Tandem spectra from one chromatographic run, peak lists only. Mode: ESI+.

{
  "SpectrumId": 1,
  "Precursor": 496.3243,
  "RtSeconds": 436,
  "peakList": [[95.0910,297],[98.9894,335],[117.0966,417],[135.1200,251],[155.0148,999],[165.0957,175],[175.1362,221],[252.1369,183],[331.1877,206],[331.2105,295],[389.2116,198],[447.2631,314],[447.2985,166],[467.3095,426],[467.8091,249],[468.3169,217],[477.3040,278],[493.2910,417],[493.3452,171],[494.2978,379]]
}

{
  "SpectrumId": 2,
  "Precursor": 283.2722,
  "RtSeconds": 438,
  "peakList": [[69.0771,158],[79.0595,237],[81.0756,425],[83.0914,665],[93.0747,726],[95.0905,679],[97.0702,631],[97.1053,610],[107.0902,659],[109.1058,452],[111.0851,236],[111.1232,150],[121.1052,661],[125.1003,394],[135.1213,999],[139.1153,229],[149.1372,760],[153.1324,318],[163.1530,436],[177.1664,231],[181.1615,130],[247.2450,283]]
}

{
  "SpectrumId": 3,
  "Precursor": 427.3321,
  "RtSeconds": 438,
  "peakList": [[123.0857,33],[135.1208,55],[151.0799,999],[152.0830,109],[177.0961,60],[191.1098,203],[205.1254,70],[339.2239,70],[357.2335,63]]
}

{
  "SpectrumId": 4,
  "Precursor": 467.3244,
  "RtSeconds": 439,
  "peakList": [[151.0801,81],[194.1319,68],[317.2480,999],[318.2514,174],[465.3009,75]]
}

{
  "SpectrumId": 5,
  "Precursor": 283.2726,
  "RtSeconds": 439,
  "peakList": [[69.0759,380],[79.0597,239],[81.0752,470],[83.0910,782],[93.0749,699],[95.0906,688],[97.0699,396],[97.1058,615],[107.0899,732],[109.1059,491],[111.0850,309],[121.1061,861],[123.1209,139],[125.1000,284],[135.1213,999],[139.1159,321],[149.1371,687],[153.1319,240],[163.1513,352],[167.1479,154],[177.1685,190],[191.1839,151]]
}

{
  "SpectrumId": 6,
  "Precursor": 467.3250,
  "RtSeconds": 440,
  "peakList": [[151.0799,78],[194.1313,80],[317.2465,999],[318.2514,235],[465.2983,109]]
}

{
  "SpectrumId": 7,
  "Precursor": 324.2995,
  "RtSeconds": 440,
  "peakList": [[67.0610,233],[69.0758,108],[79.0588,200],[81.0755,599],[83.0905,142],[91.0592,157],[93.0754,247],[95.0902,999],[97.1063,121],[105.0743,168],[107.0905,288],[109.1062,547],[119.0902,160],[121.1054,227],[123.1214,170],[133.1055,196],[135.1208,192],[147.1211,200],[161.1368,171],[263.2407,159],[306.2826,852],[307.2675,364]]
}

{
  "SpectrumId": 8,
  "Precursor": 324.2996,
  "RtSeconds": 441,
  "peakList": [[62.0669,145],[67.0606,305],[79.0597,240],[81.0757,707],[83.0904,167],[91.0592,154],[93.0751,242],[95.0907,999],[105.0747,196],[107.0904,245],[109.1061,457],[119.0893,197],[121.1049,158],[123.1210,189],[133.1055,257],[135.1214,143],[147.1215,171],[149.1361,115],[161.1360,135],[263.2409,115],[306.2815,789],[307.2676,297]]
}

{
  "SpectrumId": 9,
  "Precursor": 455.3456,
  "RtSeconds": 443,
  "peakList": [[95.0904,95],[105.0752,51],[107.0895,83],[109.1055,77],[115.0411,999],[116.0413,65],[119.0896,63],[121.1069,113],[135.1229,70],[147.1192,67],[151.0778,90],[161.1350,52],[163.1507,77],[165.0951,117],[167.1119,61],[191.1105,79],[201.1675,51],[205.1244,58],[324.2951,56],[363.2873,115]]
}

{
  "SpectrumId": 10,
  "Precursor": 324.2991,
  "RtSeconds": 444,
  "peakList": [[62.0674,153],[67.0606,150],[79.0602,174],[81.0753,641],[83.0912,87],[91.0588,146],[93.0746,155],[95.0902,588],[105.0756,137],[107.0902,156],[109.1065,359],[119.0911,121],[121.1050,152],[123.1213,165],[133.1052,153],[135.1211,94],[147.1222,116],[161.1369,105],[184.2094,117],[186.2258,999],[306.2822,459],[307.2688,160]]
}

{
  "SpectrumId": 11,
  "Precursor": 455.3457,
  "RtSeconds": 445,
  "peakList": [[95.0897,108],[107.0889,68],[109.1044,57],[115.0410,999],[119.0927,67],[121.1076,89],[131.0907,56],[133.1031,103],[147.1200,98],[149.1404,63],[151.0807,84],[159.1214,142],[161.1360,54],[165.0946,127],[175.1497,70],[201.1663,56],[363.2924,132],[453.2606,74]]
}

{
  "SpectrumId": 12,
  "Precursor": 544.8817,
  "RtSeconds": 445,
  "peakList": [[87.0486,312],[99.0855,374],[103.0442,667],[108.0905,289],[115.0800,260],[117.0947,999],[131.0791,206],[157.1260,434],[161.0843,203],[175.1382,910],[236.0790,204],[313.1976,405],[317.1651,243],[331.2083,253],[375.1996,887],[433.2485,677],[487.2886,245],[491.2909,492],[511.3414,434],[518.3469,511],[523.3355,255],[543.3555,270]]
}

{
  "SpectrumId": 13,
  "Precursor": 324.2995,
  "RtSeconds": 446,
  "peakList": [[62.0666,138],[67.0609,163],[69.0757,82],[79.0602,60],[81.0757,292],[91.0599,61],[93.0741,104],[95.0907,367],[105.0755,119],[107.0900,131],[109.1056,269],[119.0888,60],[121.1052,76],[123.1209,112],[133.1062,94],[147.1210,63],[184.2112,109],[186.2256,999],[187.2287,131],[263.2426,62],[306.2801,297],[307.2700,104]]
}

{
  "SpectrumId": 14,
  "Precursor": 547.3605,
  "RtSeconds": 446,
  "peakList": [[87.0494,209],[99.0855,176],[103.0431,541],[104.1116,140],[108.0904,186],[117.0952,999],[157.1276,325],[175.1351,444],[176.1422,143],[184.0785,604],[255.1596,194],[313.1963,189],[371.2464,151],[375.2009,417],[389.2544,174],[433.2437,481],[491.2801,422],[492.3091,151],[518.3422,376],[518.8469,320],[545.3090,162],[545.3574,209]]
}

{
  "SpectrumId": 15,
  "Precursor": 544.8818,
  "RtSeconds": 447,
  "peakList": [[103.0416,562],[108.0907,185],[117.0959,999],[157.1276,311],[175.1393,474],[233.1780,307],[236.0790,224],[273.1731,191],[313.1993,213],[317.1601,220],[357.1879,170],[375.2011,511],[389.2533,339],[433.2420,514],[434.2529,198],[487.2923,259],[491.2829,361],[511.3424,207],[518.3455,488],[523.3205,170],[542.3545,235],[543.3372,220]]
}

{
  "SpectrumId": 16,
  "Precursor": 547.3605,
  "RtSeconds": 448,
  "peakList": [[103.0432,514],[104.1131,343],[117.0971,774],[175.1366,550],[184.0759,999],[313.2006,331],[317.1606,254],[375.1989,662],[389.2563,287],[433.2419,958],[434.2366,316],[491.2837,396],[544.3733,293],[545.3569,703]]
}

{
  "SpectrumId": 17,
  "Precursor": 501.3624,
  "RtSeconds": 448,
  "peakList": [[87.0508,14],[99.0850,15],[131.0755,30],[223.1282,17],[230.1213,13],[413.3038,13],[467.3114,87],[467.8133,39],[498.3345,46],[499.3361,86],[499.3778,231],[501.3561,999]]
}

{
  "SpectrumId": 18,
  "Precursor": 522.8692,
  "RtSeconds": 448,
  "peakList": [[86.1026,94],[95.0910,51],[99.0873,69],[104.1122,170],[117.0948,107],[125.0042,72],[157.1279,89],[175.1373,137],[184.0771,999],[185.0800,53],[258.1208,58],[331.1723,64],[341.3063,145],[389.2210,74],[429.2836,61],[447.2633,121],[455.3369,64],[489.3281,47],[496.3284,124],[496.8297,125]]
}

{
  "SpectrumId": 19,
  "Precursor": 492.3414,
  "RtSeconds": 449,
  "peakList": [[103.0789,231],[123.1225,231],[131.0760,621],[133.1051,208],[135.1219,227],[147.1219,184],[159.1212,301],[165.0953,999],[175.1510,257],[177.0932,187],[191.1138,194],[205.1252,850],[231.1360,222],[389.2552,182],[489.3128,177]]
}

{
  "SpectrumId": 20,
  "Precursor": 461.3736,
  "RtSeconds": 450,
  "peakList": [[81.0747,65],[95.0922,86],[107.0917,50],[109.1065,36],[121.1061,30],[123.0883,33],[123.1214,50],[133.1065,30],[147.1199,53],[149.1011,71],[149.1326,35],[151.0801,102],[161.1379,49],[163.1148,56],[165.0950,999],[166.0979,126],[177.0931,81],[191.1107,80],[205.1263,138],[425.3423,34],[443.3513,50],[459.3081,40]]
}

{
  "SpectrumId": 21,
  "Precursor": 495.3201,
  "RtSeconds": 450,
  "peakList": [[155.0133,455],[165.0949,785],[493.2931,999]]
}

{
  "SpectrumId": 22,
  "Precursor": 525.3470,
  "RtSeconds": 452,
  "peakList": [[86.0999,130],[104.1121,189],[115.0830,108],[117.0587,77],[117.0956,136],[175.1372,78],[184.0770,999],[185.0775,83],[313.1944,60],[341.3059,69],[389.2173,124],[447.2589,162],[481.3704,63],[496.3328,221],[496.8276,72],[505.3015,125],[506.3549,76],[523.2900,63]]
}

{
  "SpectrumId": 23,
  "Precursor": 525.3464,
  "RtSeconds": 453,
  "peakList": [[104.1115,193],[117.0964,145],[184.0765,999],[313.1999,117],[341.3084,228],[389.2158,180],[447.2610,243],[481.3703,207],[496.3279,214],[496.8349,156],[505.3069,102],[523.3469,178]]
}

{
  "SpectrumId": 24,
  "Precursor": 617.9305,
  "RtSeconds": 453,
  "peakList": [[87.0510,140],[99.0838,108],[103.0809,164],[115.0792,119],[117.0952,467],[131.0739,999],[159.1389,111],[175.1369,474],[189.1154,113],[233.1782,281],[259.1391,122],[321.2415,213],[477.9901,185],[487.3216,190],[540.0112,241],[558.0121,112],[584.3823,568],[584.8881,264],[585.3888,150],[615.3942,134],[616.3754,120]]
}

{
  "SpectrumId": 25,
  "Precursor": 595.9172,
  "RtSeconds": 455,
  "peakList": [[87.0487,229],[103.0446,262],[115.0802,204],[117.0959,999],[131.0750,743],[151.0790,450],[157.1285,291],[175.1375,698],[176.1410,296],[233.1785,301],[255.1607,230],[313.2034,143],[337.2532,140],[361.1845,194],[371.2444,198],[419.2274,138],[457.3353,252],[462.2620,178],[562.3714,577],[562.8739,252],[569.3867,182],[593.3475,205]]
}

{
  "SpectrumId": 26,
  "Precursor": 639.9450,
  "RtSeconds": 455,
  "peakList": [[103.0433,225],[108.0898,212],[115.0803,262],[117.0959,999],[131.0750,404],[157.1303,194],[175.1373,666],[176.1418,245],[207.1260,250],[233.1782,432],[313.1986,312],[333.1537,409],[371.2441,246],[391.1986,307],[449.2395,387],[505.3443,208],[507.2862,245],[565.3186,409],[613.4017,208],[613.9052,238],[636.4271,732],[636.9178,278]]
}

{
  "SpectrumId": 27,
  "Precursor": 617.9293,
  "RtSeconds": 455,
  "peakList": [[99.0864,272],[103.0439,255],[108.0895,213],[115.0814,245],[117.0954,999],[131.0752,443],[133.0905,251],[157.1273,207],[175.1358,416],[233.1794,355],[255.1597,140],[313.2042,151],[389.2520,234],[393.9740,147],[477.9907,145],[521.2904,235],[540.0073,274],[579.3437,202],[584.3830,174],[591.4025,162],[591.8892,156],[615.4094,170]]
}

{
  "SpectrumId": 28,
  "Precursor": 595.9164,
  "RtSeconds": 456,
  "peakList": [[87.0476,271],[99.0863,221],[103.0431,421],[108.0900,271],[117.0953,999],[131.0756,277],[147.0680,186],[157.1260,390],[175.1374,718],[193.0682,241],[205.1117,298],[233.1797,413],[313.2029,288],[361.1892,274],[389.2557,210],[419.2333,228],[457.3322,274],[477.2651,346],[535.3184,314],[569.3792,342],[569.8802,197],[593.3526,416]]
}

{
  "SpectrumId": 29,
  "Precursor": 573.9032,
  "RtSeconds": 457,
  "peakList": [[87.0496,509],[99.0839,289],[103.0432,378],[108.0900,322],[115.0811,191],[117.0953,999],[131.0757,412],[157.1279,415],[175.1367,768],[233.1780,280],[255.1596,206],[317.1610,227],[371.2463,172],[375.1989,213],[433.2434,189],[487.3250,177],[491.2769,251],[540.3574,537],[540.8569,214],[547.3640,377],[547.8774,214],[572.3325,181]]
}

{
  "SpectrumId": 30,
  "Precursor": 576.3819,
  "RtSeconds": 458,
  "peakList": [[87.0502,306],[99.0845,238],[103.0433,271],[108.0901,150],[115.0787,170],[117.0958,999],[131.0749,146],[157.1272,207],[161.0843,251],[175.1369,456],[233.1767,248],[276.0686,492],[313.2002,204],[317.1575,168],[331.2090,124],[375.2018,393],[389.2552,122],[433.2399,246],[492.2880,188],[547.3676,375],[547.8630,192],[549.3275,252]]
}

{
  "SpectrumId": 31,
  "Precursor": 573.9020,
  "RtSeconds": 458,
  "peakList": [[87.0488,297],[99.0861,200],[103.0452,400],[108.0911,181],[117.0959,999],[118.1002,190],[157.1265,309],[175.1374,804],[233.1785,316],[255.1586,165],[258.0531,221],[276.0690,587],[313.2007,233],[317.1593,158],[375.1978,482],[389.2521,201],[433.2402,492],[491.2845,353],[547.3661,443],[547.8649,183],[549.3231,292],[550.3286,169]]
}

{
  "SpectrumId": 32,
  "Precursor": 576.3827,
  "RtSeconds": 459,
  "peakList": [[87.0486,268],[103.0426,755],[117.0957,999],[133.0655,343],[157.1074,251],[161.0825,260],[175.1366,941],[276.0670,803],[313.2030,260],[317.1602,414],[331.2121,411],[375.1978,884],[389.2519,257],[433.2448,939],[434.2470,274],[447.2938,297],[491.2860,658],[492.2837,238],[547.3615,583],[547.8671,394],[549.3245,735],[550.3278,303]]
}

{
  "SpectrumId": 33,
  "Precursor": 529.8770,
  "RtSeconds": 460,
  "peakList": [[87.0465,89],[103.0825,70],[115.0802,83],[117.0966,94],[131.0758,271],[175.1383,89],[447.2911,67],[496.3303,999],[496.8342,533],[497.3405,94]]
}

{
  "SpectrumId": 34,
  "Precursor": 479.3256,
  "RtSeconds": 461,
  "peakList": [[95.0902,157],[109.1050,242],[119.0908,204],[145.1031,159],[147.1213,157],[165.0953,772],[166.0995,133],[187.0416,356],[188.0452,142],[205.1267,155],[231.1379,135],[315.2345,261],[327.1927,168],[395.2590,999],[396.2612,332],[461.3047,192],[477.3068,166]]
}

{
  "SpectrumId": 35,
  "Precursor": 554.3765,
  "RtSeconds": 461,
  "peakList": [[87.0486,440],[99.0841,325],[108.0901,303],[117.0954,999],[131.0754,306],[175.1378,842],[233.1825,300],[313.2018,425],[331.1770,394],[371.2092,340],[371.2402,263],[389.2134,722],[389.2490,337],[447.2621,431],[447.2990,391],[487.3302,268],[505.2946,460],[506.3099,274],[517.2937,306],[525.3519,860],[525.8602,774],[526.3553,343]]
}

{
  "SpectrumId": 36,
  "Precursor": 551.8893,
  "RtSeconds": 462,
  "peakList": [[79.0703,226],[87.0498,484],[115.0781,226],[117.0611,503],[117.0957,999],[131.0740,249],[147.1191,193],[157.1248,263],[175.1380,878],[233.1782,370],[313.1983,242],[331.1769,203],[331.2179,270],[389.2213,575],[447.2577,415],[505.3013,342],[506.2997,361],[525.3535,757],[525.8486,338]]
}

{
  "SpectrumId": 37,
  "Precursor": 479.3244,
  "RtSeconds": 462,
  "peakList": [[123.1203,60],[133.1072,113],[149.1005,75],[165.0966,395],[175.1167,77],[187.0391,84],[195.0344,70],[205.1270,72],[315.2304,86],[327.1961,619],[328.1996,139],[395.2570,999],[396.2596,287],[461.2991,182],[462.3126,77]]
}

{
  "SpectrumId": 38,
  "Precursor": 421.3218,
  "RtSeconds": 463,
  "peakList": [[107.0897,69],[109.1074,95],[119.0901,84],[123.1209,90],[133.1079,80],[136.0815,146],[137.0653,85],[137.1007,66],[147.1223,78],[159.1180,85],[165.0605,81],[165.0952,999],[166.1005,102],[173.1371,67],[175.1525,70],[177.0925,87],[187.1531,71],[191.1109,57],[201.1638,77],[203.1818,87],[205.1260,220],[321.1503,58]]
}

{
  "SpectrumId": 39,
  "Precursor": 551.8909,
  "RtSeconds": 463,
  "peakList": [[99.0855,187],[117.0596,341],[117.0958,999],[118.0990,211],[131.0750,187],[175.0990,253],[175.1362,662],[176.1395,192],[233.1795,307],[255.1619,349],[313.2059,170],[331.1688,187],[331.2131,351],[389.2135,707],[447.2580,371],[447.2921,609],[487.3263,192],[505.3000,690],[506.2971,292],[525.3531,790],[525.8270,177],[525.8676,439]]
}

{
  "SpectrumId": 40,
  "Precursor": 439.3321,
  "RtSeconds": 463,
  "peakList": [[93.0750,139],[105.0754,149],[107.0891,196],[109.1073,135],[119.0896,201],[121.1056,155],[123.0493,177],[133.1053,140],[135.1208,185],[137.1021,101],[145.1071,133],[147.1211,391],[149.1007,95],[161.1373,155],[165.0954,999],[166.0985,126],[175.1516,114],[177.0955,118],[191.1113,152],[203.1832,254],[205.1264,345],[231.1391,115]]
}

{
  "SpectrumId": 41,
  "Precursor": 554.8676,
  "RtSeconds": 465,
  "peakList": [[115.0801,173],[117.0578,459],[117.0973,655],[131.0932,161],[175.1362,403],[177.1188,213],[186.1202,199],[313.2013,322],[331.1758,185],[369.3458,167],[371.2082,185],[371.2378,161],[389.2176,308],[389.2599,411],[429.2851,387],[447.2623,475],[448.2586,280],[505.2963,405],[517.3001,177],[525.3577,999],[525.8522,310],[553.3667,163]]
}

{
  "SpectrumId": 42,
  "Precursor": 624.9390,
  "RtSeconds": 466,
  "peakList": [[87.0483,34],[103.0817,33],[117.0961,169],[131.0751,148],[175.1373,132],[255.1587,31],[540.0093,102],[558.0195,74],[591.3885,85],[622.0302,999],[623.0372,147]]
}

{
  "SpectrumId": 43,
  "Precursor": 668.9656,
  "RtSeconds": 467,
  "peakList": [[87.0496,183],[99.0864,180],[103.0437,311],[108.0880,155],[117.0959,999],[131.0752,235],[157.1090,247],[175.1384,755],[233.1770,302],[313.2015,161],[348.2887,259],[389.2522,230],[391.1989,160],[449.2421,164],[507.2881,272],[565.3093,136],[623.3544,151],[642.4288,146],[642.9267,132],[665.4434,330],[665.9382,252],[666.4456,133]]
}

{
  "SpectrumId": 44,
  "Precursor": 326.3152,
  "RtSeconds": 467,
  "peakList": [[62.0670,214],[67.0610,87],[69.0753,153],[79.0591,201],[81.0762,195],[83.0918,385],[93.0747,209],[95.0905,473],[97.0694,145],[97.1067,261],[107.0894,157],[109.1057,287],[111.1229,82],[121.1057,479],[135.1212,382],[137.1364,82],[149.1382,180],[247.2443,108],[265.2528,134],[308.2971,999],[309.2823,623],[310.2863,179]]
}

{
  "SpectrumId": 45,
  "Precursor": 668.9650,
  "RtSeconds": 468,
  "peakList": [[87.0489,165],[99.0852,200],[103.0436,192],[108.0895,106],[115.0811,252],[117.0953,593],[133.0898,130],[157.1253,138],[175.1371,531],[233.1783,181],[291.2149,112],[313.2010,144],[333.1534,104],[348.2907,999],[389.2509,146],[391.1917,167],[507.2805,110],[565.3198,159],[623.3672,119],[624.3519,102],[665.4434,316],[665.9466,110]]
}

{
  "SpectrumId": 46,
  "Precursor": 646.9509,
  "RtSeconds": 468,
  "peakList": [[87.0492,143],[99.0858,118],[103.0450,233],[108.0919,131],[115.0785,153],[117.0953,999],[131.0758,166],[133.0897,181],[157.1090,163],[163.1019,118],[175.1363,749],[186.1269,117],[233.1784,335],[389.2555,181],[405.2095,132],[463.2563,191],[521.2974,236],[579.3365,118],[620.4126,182],[621.4165,124],[637.3853,249],[643.4301,200]]
}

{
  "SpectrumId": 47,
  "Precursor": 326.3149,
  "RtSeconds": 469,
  "peakList": [[62.0675,191],[67.0616,78],[69.0766,238],[79.0601,121],[81.0754,321],[83.0912,321],[93.0750,235],[95.0905,271],[97.0688,72],[97.1074,190],[98.0659,110],[107.0895,188],[109.1065,183],[121.1042,218],[123.1222,73],[135.1225,305],[149.1373,180],[177.1669,76],[247.2412,95],[308.2978,999],[309.2824,688],[310.2905,102]]
}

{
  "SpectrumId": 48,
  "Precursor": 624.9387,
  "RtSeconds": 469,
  "peakList": [[87.0492,84],[99.0847,88],[103.0432,112],[108.0903,75],[117.0957,469],[157.1250,94],[175.1368,298],[205.1116,108],[233.1773,107],[255.1614,65],[291.2211,69],[361.1855,92],[389.2526,65],[419.2259,127],[477.2661,111],[535.3133,66],[540.0065,85],[593.3538,78],[598.9007,62],[621.4219,61],[622.0306,999],[623.0334,145]]
}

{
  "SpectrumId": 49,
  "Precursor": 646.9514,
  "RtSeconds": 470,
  "peakList": [[87.0503,303],[99.0867,237],[103.0447,451],[115.0804,327],[117.0955,983],[118.1004,231],[157.1064,292],[157.1245,274],[163.1019,217],[175.1366,999],[186.1309,222],[233.1783,531],[347.1737,216],[371.2385,233],[405.2109,222],[447.2941,202],[521.2911,243],[579.3354,290],[620.4163,243],[637.3796,304],[643.4310,409],[643.9302,298]]
}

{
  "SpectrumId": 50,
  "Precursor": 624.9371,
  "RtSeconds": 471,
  "peakList": [[87.0501,89],[99.0854,96],[103.0437,131],[108.0899,88],[115.0802,108],[117.0956,346],[157.1263,117],[175.1370,220],[186.1258,66],[205.1120,77],[233.1791,95],[313.2037,77],[361.1837,75],[419.2289,107],[477.2663,113],[535.3101,106],[540.0077,77],[593.3544,153],[598.4001,88],[598.9062,72],[622.0306,999],[623.0325,142]]
}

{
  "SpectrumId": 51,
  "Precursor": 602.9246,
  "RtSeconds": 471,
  "peakList": [[87.0487,197],[99.0849,308],[103.0437,511],[108.0918,250],[115.0806,176],[117.0958,999],[157.1258,336],[161.0852,181],[165.0958,363],[175.1371,703],[186.1291,164],[233.1782,247],[255.1593,112],[313.2028,210],[375.2010,339],[389.2529,166],[433.2426,323],[491.2828,183],[505.3382,111],[549.3259,318],[576.3857,223],[601.3630,127]]
}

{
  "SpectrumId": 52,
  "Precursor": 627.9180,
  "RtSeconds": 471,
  "peakList": [[87.0488,182],[103.0428,420],[115.0800,251],[117.0960,999],[147.0719,266],[157.1062,289],[157.1272,249],[175.1364,838],[176.1402,183],[186.1285,253],[215.1506,234],[233.1782,337],[331.2112,293],[361.1820,335],[371.2455,218],[389.2472,388],[419.2256,512],[447.2995,189],[477.2716,574],[535.3107,501],[593.3468,301],[598.4032,263]]
}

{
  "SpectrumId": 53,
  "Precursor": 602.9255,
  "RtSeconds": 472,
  "peakList": [[81.0366,262],[87.0496,292],[103.0438,424],[108.0917,290],[115.0800,167],[117.0961,999],[157.1260,408],[161.0847,156],[165.0957,425],[175.1359,669],[233.1817,359],[313.2005,341],[317.1557,173],[331.2127,253],[375.2032,505],[389.2519,164],[433.2444,433],[447.2955,166],[491.2875,401],[549.3268,487],[576.3900,308],[576.8880,265]]
}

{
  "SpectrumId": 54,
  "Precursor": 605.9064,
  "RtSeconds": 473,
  "peakList": [[99.0848,216],[103.0433,300],[108.0906,166],[117.0947,515],[157.1077,166],[157.1269,194],[161.0868,177],[165.0956,999],[175.1353,523],[233.1768,198],[313.2023,203],[317.1635,160],[331.2125,173],[371.2458,225],[375.2033,292],[389.2556,308],[433.2411,384],[491.2834,401],[492.2891,188],[549.3225,336],[576.3871,345],[576.8918,241]]
}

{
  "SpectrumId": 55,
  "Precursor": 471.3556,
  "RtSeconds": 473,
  "peakList": [[165.0981,140],[321.2793,999],[322.2844,182]]
}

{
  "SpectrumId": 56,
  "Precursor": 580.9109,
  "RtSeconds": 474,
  "peakList": [[87.0486,326],[99.0846,330],[115.0803,410],[117.0596,458],[117.0959,947],[131.0730,193],[157.1273,344],[159.1402,183],[175.1043,195],[175.1366,999],[233.1798,486],[255.1612,322],[371.2463,229],[389.2159,259],[389.2482,219],[447.2610,356],[505.3025,273],[545.3602,183],[554.3724,535],[554.8772,261],[563.3383,285],[579.3925,199]]
}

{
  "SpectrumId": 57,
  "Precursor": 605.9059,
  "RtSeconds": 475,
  "peakList": [[87.0505,496],[99.0856,290],[103.0452,524],[115.0789,468],[117.0953,999],[131.0742,294],[133.0896,283],[161.0847,358],[165.0934,964],[175.1354,556],[189.1116,301],[233.1761,461],[371.2468,535],[375.2007,663],[433.2408,578],[471.3486,407],[491.2830,939],[492.2874,436],[549.3216,652],[576.3942,663],[603.4084,496],[604.3871,330]]
}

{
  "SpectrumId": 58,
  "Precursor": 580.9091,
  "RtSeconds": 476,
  "peakList": [[87.0482,243],[99.0854,212],[108.0920,173],[115.0780,193],[117.0589,513],[117.0948,999],[131.0761,245],[157.1270,274],[175.1377,782],[186.1176,182],[331.1740,210],[331.2087,274],[371.2463,170],[389.2217,341],[389.2483,314],[447.2572,448],[505.2961,417],[554.3757,701],[554.8795,345],[563.3355,380],[564.3567,166],[577.3948,186]]
}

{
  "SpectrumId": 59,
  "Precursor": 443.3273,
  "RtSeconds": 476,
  "peakList": [[95.0910,51],[107.0921,41],[121.1052,54],[123.0845,36],[135.1218,48],[149.1004,35],[151.0797,999],[152.0831,86],[163.1136,30],[165.0944,78],[177.0954,49],[191.1111,390],[192.1140,57],[201.1648,40],[203.1091,37],[205.1258,220],[206.1309,49],[237.1907,36],[443.3312,45]]
}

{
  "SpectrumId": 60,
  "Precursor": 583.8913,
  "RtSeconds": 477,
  "peakList": [[81.0359,228],[87.0482,167],[117.0587,486],[117.0955,999],[118.0996,225],[131.0762,307],[175.0965,168],[175.1359,447],[233.1768,316],[313.2030,304],[331.1772,422],[331.2128,268],[389.2153,491],[389.2558,554],[429.2859,168],[447.2590,826],[505.3008,699],[554.3723,850],[554.8746,712],[555.3727,287],[563.3425,546],[564.3361,364]]
}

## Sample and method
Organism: Mus musculus
Mass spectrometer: impact
Study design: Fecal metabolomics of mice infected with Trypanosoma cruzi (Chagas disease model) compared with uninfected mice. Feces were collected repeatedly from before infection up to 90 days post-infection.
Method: LC-MS C18 positive ESI, maXis Impact
Treatment: uninfected control
Time: day 7 post-infection
Infection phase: post
Extract: 50% methanol
Material: feces
Latitude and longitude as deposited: 32.84 N, 117.26 W
Health: healthy
Tags: Chagas, fecal, Trypanosoma cruzi
Accession: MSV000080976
